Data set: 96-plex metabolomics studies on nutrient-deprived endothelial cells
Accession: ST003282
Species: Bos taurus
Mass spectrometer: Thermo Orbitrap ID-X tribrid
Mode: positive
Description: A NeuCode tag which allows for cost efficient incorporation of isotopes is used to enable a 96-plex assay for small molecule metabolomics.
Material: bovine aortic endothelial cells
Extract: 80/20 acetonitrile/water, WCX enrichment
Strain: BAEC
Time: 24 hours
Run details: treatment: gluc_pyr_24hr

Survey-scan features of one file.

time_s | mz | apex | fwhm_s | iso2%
525 | 297.264 | 2.3e5 | 9 | -
525 | 292.226 | 2.1e5 | 6 | -
525 | 297.304 | 1.4e5 | 8 | -
525 | 295.355 | 1.2e5 | 31 | -
526 | 212.241 | 8.5e5 | 9 | -
526 | 207.204 | 8.2e5 | 7 | -
526 | 211.229 | 7.9e5 | 10 | -
526 | 211.199 | 6.4e5 | 22 | -
526 | 215.222 | 4.0e5 | 14 | -
526 | 214.254 | 3.9e5 | 9 | -
526 | 212.244 | 3.6e5 | 7 | -
526 | 210.224 | 2.4e5 | 6 | -
526 | 211.220 | 2.1e5 | 6 | -
526 | 213.263 | 2.0e5 | 18 | -
526 | 210.238 | 1.5e5 | 6 | -
526 | 293.336 | 6.2e5 | 25 | -
526 | 302.384 | 4.9e5 | 5 | -
526 | 298.213 | 3.5e5 | 19 | -
526 | 301.261 | 2.6e5 | 9 | -
526 | 295.351 | 2.4e5 | 29 | -
526 | 295.285 | 1.2e5 | 9 | -
527 | 211.234 | 6.1e5 | 9 | -
527 | 212.203 | 4.7e5 | 27 | -
527 | 214.216 | 4.4e5 | 18 | -
527 | 212.251 | 3.2e5 | 6 | -
527 | 208.229 | 2.7e5 | 8 | -
527 | 213.207 | 2.5e5 | 4 | -
527 | 207.216 | 2.5e5 | 14 | -
527 | 210.241 | 1.9e5 | 8 | -
527 | 211.244 | 1.8e5 | 7 | -
527 | 212.259 | 1.4e5 | 9 | -
527 | 214.278 | 1.1e5 | 9 | -
527 | 216.290 | 1.1e5 | 10 | -
527 | 299.375 | 4.1e5 | 7 | -
527 | 299.363 | 3.7e5 | 15 | -
527 | 298.357 | 3.5e5 | 11 | -
527 | 301.289 | 2.8e5 | 4 | -
527 | 300.386 | 2.8e5 | 5 | -
527 | 301.298 | 1.7e5 | 7 | -
527 | 298.307 | 1.4e5 | 16 | -
